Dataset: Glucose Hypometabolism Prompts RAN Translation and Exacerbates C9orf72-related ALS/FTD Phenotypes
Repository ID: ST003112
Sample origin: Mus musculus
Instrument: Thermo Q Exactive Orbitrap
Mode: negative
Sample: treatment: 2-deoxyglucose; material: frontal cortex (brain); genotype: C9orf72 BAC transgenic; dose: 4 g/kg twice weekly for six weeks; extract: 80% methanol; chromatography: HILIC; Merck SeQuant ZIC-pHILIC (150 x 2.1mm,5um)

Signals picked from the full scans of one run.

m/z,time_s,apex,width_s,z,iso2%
289.055,432,1.6e5,12,-,-
266.957,432,1.1e5,15,-,-
243.134,432,1.1e5,11,-,-
413.179,432,7.7e4,8,-,-
639.139,432,6.4e4,19,-,-
449.024,432,5.8e4,8,-,-
267.192,432,5.7e4,13,-,-
191.150,433,2.5e5,17,-,-
244.099,433,2.4e5,13,-,-
131.062,433,2.1e5,13,-,-
501.181,433,1.1e5,17,-,-
72.022,433,9.3e4,14,-,-
243.103,433,6.8e4,8,-,-
131.098,433,6.5e4,18,-,-
135.050,433,5.1e4,54,-,-
187.061,433,5.0e4,30,-,-
431.079,434,1.1e5,11,-,-
190.717,434,9.0e4,14,-,-
224.056,434,8.7e4,13,-,-
172.098,434,4.8e4,35,-,-
293.069,435,7.8e4,6,-,-
221.030,435,7.4e4,12,-,-
120.035,435,6.0e4,7,-,-
304.137,435,5.2e4,9,-,-
171.041,435,4.9e4,7,-,-
267.185,435,4.9e4,7,-,-
202.072,435,4.8e4,41,-,-
172.072,435,4.7e4,9,-,-
229.014,435,4.6e4,15,-,-
221.024,435,4.4e4,46,-,-
188.056,437,1.7e5,12,-,-
175.047,437,1.7e5,12,-,-
263.122,437,1.6e5,15,-,-
109.041,437,1.5e5,168,-,-
193.057,437,9.7e4,11,-,-
168.030,437,6.2e4,22,-,-
199.987,437,4.7e4,17,-,-
325.122,437,4.2e4,9,-,-
104.035,437,4.2e4,46,-,-
191.364,437,3.4e4,13,-,-
